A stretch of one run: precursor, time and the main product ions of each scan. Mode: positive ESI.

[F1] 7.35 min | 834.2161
207.032[1]
223.064[3]
267.000[3]
281.050[6]
297.079[2]
297.097[1]
299.066[1]
341.018[7]
355.069[22]
371.100[26]
415.048[1]
429.089[13]
445.120[16]
447.098[2]
503.101[1]
519.140[1]
521.118[1]
579.534[3]
580.539[1]
731.464[1]
774.479[1]
831.609[1]
834.221[100]

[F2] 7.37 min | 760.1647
579.539[100]
758.512[95]

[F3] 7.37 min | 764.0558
86.096[2]
124.999[4]
184.073[100]
185.076[19]
186.077[2]
579.532[6]
761.175[3]

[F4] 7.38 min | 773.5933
146.979[1]
184.073[14]
579.538[3]
601.522[7]
725.503[12]
762.600[100]
763.603[5]
763.634[2]
773.585[16]

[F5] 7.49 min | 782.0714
433.274[1]
492.283[1]
492.345[16]
493.347[5]
579.534[4]
580.529[2]
646.447[1]
646.947[5]
654.278[2]
741.468[1]
762.607[1]
782.076[100]

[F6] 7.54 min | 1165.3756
601.508[3]
601.531[2]
725.514[8]
782.032[1]
784.585[99]
785.578[4]
785.609[1]
1135.315[1]
1165.382[100]

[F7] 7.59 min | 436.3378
59.065[4]
149.022[79]
167.026[3]
167.037[6]
261.046[3]
261.063[11]
261.141[6]
279.169[9]
377.127[30]
391.261[7]
391.288[100]
419.326[32]

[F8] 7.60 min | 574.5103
149.022[23]
205.087[20]
279.161[47]
296.188[3]
556.505[1]
572.667[1]
574.518[100]

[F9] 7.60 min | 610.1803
221.084[10]
267.001[7]
281.051[13]
355.070[36]
355.094[4]
400.975[3]
400.987[5]
415.031[7]
577.123[10]
610.185[100]

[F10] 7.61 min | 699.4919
429.237[1]
495.278[2]
579.534[16]
601.518[21]
607.394[1]
639.268[1]
699.490[100]

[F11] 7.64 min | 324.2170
69.066[2]
86.098[8]
88.111[1]
101.108[2]
145.103[3]
149.024[46]
205.085[19]
279.156[33]
279.170[7]
306.251[6]
307.183[7]
324.219[100]

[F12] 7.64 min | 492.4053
60.081[4]
101.116[6]
102.128[100]
149.021[8]
167.024[4]
391.280[12]
411.084[6]
475.287[4]
492.410[80]

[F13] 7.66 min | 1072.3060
221.083[1]
223.064[1]
266.997[1]
281.050[4]
297.082[1]
341.018[4]
355.070[14]
371.100[15]
415.039[1]
429.089[9]
445.120[10]
503.108[5]
519.140[2]
577.128[2]
799.177[1]
1037.266[13]
1072.309[100]

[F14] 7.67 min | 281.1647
57.073[1]
65.040[2]
93.035[2]
121.028[3]
122.030[4]
123.034[4]
149.023[56]
150.026[76]
151.028[100]
205.087[4]
206.088[9]
207.091[19]
281.165[24]

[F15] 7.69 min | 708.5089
383.144[1]
439.187[1]
439.198[1]
495.262[10]
551.326[14]
607.391[21]
663.448[49]
708.510[100]

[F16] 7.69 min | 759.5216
97.075[19]
184.072[2]
282.056[3]
759.522[100]

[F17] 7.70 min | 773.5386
111.091[27]
184.065[1]
184.077[2]
301.148[1]
413.274[1]
495.274[3]
503.152[1]
579.543[3]
762.608[17]
773.539[100]

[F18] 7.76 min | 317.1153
256.965[10]
257.243[2]
282.256[4]
299.158[3]
317.116[100]

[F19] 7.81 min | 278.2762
88.112[1]
98.975[24]
101.060[1]
107.075[2]
115.076[4]
121.025[2]
123.081[3]
149.022[100]
154.012[2]
158.011[59]
169.088[2]
176.015[2]
195.962[2]
205.086[49]
218.034[5]
218.069[9]
222.122[2]
232.177[2]
236.175[3]
237.004[1]
237.077[5]
243.087[2]
243.125[9]
260.164[2]
261.130[2]
261.215[3]
261.247[8]
278.277[1]

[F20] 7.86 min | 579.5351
301.141[100]
579.530[55]

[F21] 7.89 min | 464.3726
74.099[75]
88.111[2]
149.023[4]
223.057[5]
341.026[3]
343.016[12]
382.407[7]
429.092[5]
447.127[13]
464.376[100]

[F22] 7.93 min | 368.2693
59.063[5]
88.112[100]
89.116[40]
90.116[5]
111.114[4]
165.972[1]
199.968[12]
323.310[9]
351.243[4]
368.265[53]

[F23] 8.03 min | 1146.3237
221.084[1]
266.998[1]
281.052[3]
297.083[1]
341.017[3]
355.070[11]
371.102[12]
429.089[9]
445.121[8]
503.109[4]
519.141[2]
577.130[1]
651.146[1]
1111.294[12]
1146.330[100]

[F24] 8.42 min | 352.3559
74.098[65]
86.098[1]
88.113[1]
149.025[1]
279.092[2]
335.281[1]
352.357[100]

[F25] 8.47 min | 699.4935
120.966[1]
429.240[1]
579.534[16]
601.517[22]
699.492[100]

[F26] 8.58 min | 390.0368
88.113[42]
149.022[94]
167.032[30]
223.064[26]
267.928[21]
271.929[21]
276.888[36]
276.908[21]
279.159[36]
285.915[29]
288.078[22]
294.920[85]
304.964[30]
327.944[23]
329.872[23]
329.888[31]
329.972[31]
330.038[16]
348.989[100]
349.057[76]
349.155[40]
355.074[65]
355.167[32]
355.234[40]
355.264[36]
355.279[48]
373.184[25]
373.202[17]

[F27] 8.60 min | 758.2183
147.065[1]
207.031[1]
221.084[3]
281.050[12]
295.105[1]
326.966[1]
341.019[5]
355.070[4]
415.038[4]
429.089[7]
503.109[11]
741.198[1]
758.223[100]

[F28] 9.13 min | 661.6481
301.140[2]
346.338[7]
360.352[7]
626.611[100]
644.622[2]
661.649[13]

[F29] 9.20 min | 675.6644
360.351[64]
640.627[100]
658.637[4]
675.664[31]

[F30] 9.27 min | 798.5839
71.086[1]
149.022[16]
167.031[4]
261.148[5]
279.159[11]
390.040[4]
391.285[100]
408.304[2]
408.321[1]
680.619[19]
680.659[2]
682.615[2]
738.549[3]
738.580[1]
747.497[2]
749.477[3]
798.596[14]

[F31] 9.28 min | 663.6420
327.078[3]
383.135[5]
383.161[2]
439.184[2]
439.199[8]
439.222[3]
495.267[52]
551.327[57]
607.388[63]
663.643[100]

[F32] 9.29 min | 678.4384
360.350[3]
361.357[7]
362.357[7]
363.360[3]
580.537[2]
641.634[7]
642.633[33]
643.638[100]
661.644[2]

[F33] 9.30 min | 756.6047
337.241[14]
355.249[1]
360.349[1]
397.286[2]
416.306[1]
633.558[1]
636.525[1]
696.584[31]
756.603[100]

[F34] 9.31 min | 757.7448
100.112[17]
337.240[29]
338.245[24]
356.259[4]
397.291[2]
398.298[6]
416.311[3]
637.515[4]
696.578[6]
696.604[2]
697.588[100]
699.483[2]
757.741[86]

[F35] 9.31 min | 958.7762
301.140[26]
680.618[100]
958.766[41]

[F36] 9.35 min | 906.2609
207.032[1]
221.083[3]
266.997[1]
281.051[3]
295.103[1]
341.018[3]
355.070[10]
369.123[1]
415.035[1]
429.088[16]
503.107[1]
577.123[1]
651.147[1]
889.228[1]
906.260[100]

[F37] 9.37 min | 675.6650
360.352[15]
640.628[100]
658.640[2]
675.662[13]

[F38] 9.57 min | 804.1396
221.042[1]
281.049[4]
297.080[2]
301.143[1]
355.067[5]
371.098[3]
371.115[2]
413.265[41]
414.270[19]
429.100[2]
445.115[3]
499.686[16]
500.688[21]
501.693[11]
611.875[13]
612.887[8]
613.882[1]
639.831[1]
700.026[1]
743.440[2]
743.475[1]
743.612[3]
744.465[3]
785.667[3]
785.833[2]
786.658[1]
801.562[1]
804.136[100]

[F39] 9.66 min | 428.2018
88.113[96]
102.128[76]
105.025[4]
116.145[4]
121.102[5]
185.115[12]
186.117[8]
226.993[10]
289.897[3]
298.253[4]
309.947[3]
327.096[4]
338.872[8]
338.889[5]
342.934[5]
343.136[5]
356.868[15]
356.888[3]
365.895[5]
368.070[8]
374.878[6]
374.898[8]
384.178[19]
393.224[6]
393.244[3]
411.166[3]
411.315[8]
428.197[100]

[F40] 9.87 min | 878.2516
147.065[3]
207.035[3]
221.085[2]
223.066[7]
225.035[1]
266.998[4]
281.049[18]
282.054[1]
297.081[8]
341.019[15]
355.069[48]
371.100[48]
372.098[1]
429.091[23]
430.062[1]
445.122[23]
503.094[6]
503.122[3]
519.135[6]
577.137[4]
714.121[1]
755.981[2]
760.040[1]
799.203[2]
818.034[5]
818.191[2]
818.423[2]
878.250[100]

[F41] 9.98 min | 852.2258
546.762[2]
547.766[17]
548.771[17]
549.778[8]
550.777[1]
610.870[1]
611.878[11]
612.885[8]
613.889[2]
800.636[1]
849.502[1]
852.224[100]

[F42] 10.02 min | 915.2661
147.065[1]
207.029[1]
221.087[2]
223.060[5]
266.998[5]
281.052[14]
297.081[6]
341.018[14]
355.070[41]
371.100[46]
429.089[22]
445.120[22]
503.105[4]
503.131[1]
519.139[5]
743.463[1]
830.471[1]
830.504[1]
855.344[1]
855.407[3]
915.264[100]

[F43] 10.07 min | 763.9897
184.073[5]
185.074[1]
579.532[10]
763.989[100]

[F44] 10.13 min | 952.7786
223.063[8]
266.999[12]
281.049[31]
282.054[7]
297.079[16]
341.017[32]
342.012[7]
355.070[100]
356.070[16]
371.102[99]
372.102[29]
429.089[52]
430.083[9]
445.125[51]
446.121[17]
503.098[6]
503.116[6]
519.142[6]
593.268[9]
621.301[26]
845.544[70]
863.554[14]
875.590[19]
875.612[10]
887.632[7]
905.625[10]
905.658[8]
935.678[18]

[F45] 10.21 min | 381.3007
60.083[3]
102.128[100]
103.087[1]
103.131[39]
149.023[2]
279.157[1]
280.163[1]
320.940[2]

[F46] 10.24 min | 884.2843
578.816[2]
579.823[23]
580.829[20]
581.834[8]
582.838[1]
610.871[1]
611.875[13]
612.884[10]
613.890[3]
614.890[1]
884.283[100]

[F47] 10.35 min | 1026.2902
207.029[1]
221.081[1]
223.065[2]
266.998[3]
281.051[8]
295.100[1]
297.083[4]
341.017[8]
355.069[25]
371.100[30]
429.089[14]
445.118[17]
503.106[4]
519.140[3]
906.263[1]
908.289[7]
1026.291[100]

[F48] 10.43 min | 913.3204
607.853[3]
608.860[29]
609.866[32]
610.872[26]
611.878[19]
612.884[13]
613.888[6]
614.893[1]
910.407[1]
913.320[100]

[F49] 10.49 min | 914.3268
608.859[7]
609.866[50]
610.873[54]
611.879[45]
612.885[29]
613.891[14]
614.889[2]
911.413[2]
914.326[100]

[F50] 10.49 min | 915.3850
608.861[1]
609.867[19]
610.872[97]
611.878[100]
612.884[78]
613.891[40]
614.893[7]
912.407[5]

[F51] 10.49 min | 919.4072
611.930[1]
612.885[13]
613.889[76]
614.893[100]
615.901[20]
916.421[5]

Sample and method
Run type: standard
Method: positive mode QTOF
Material: lipid standards
Project: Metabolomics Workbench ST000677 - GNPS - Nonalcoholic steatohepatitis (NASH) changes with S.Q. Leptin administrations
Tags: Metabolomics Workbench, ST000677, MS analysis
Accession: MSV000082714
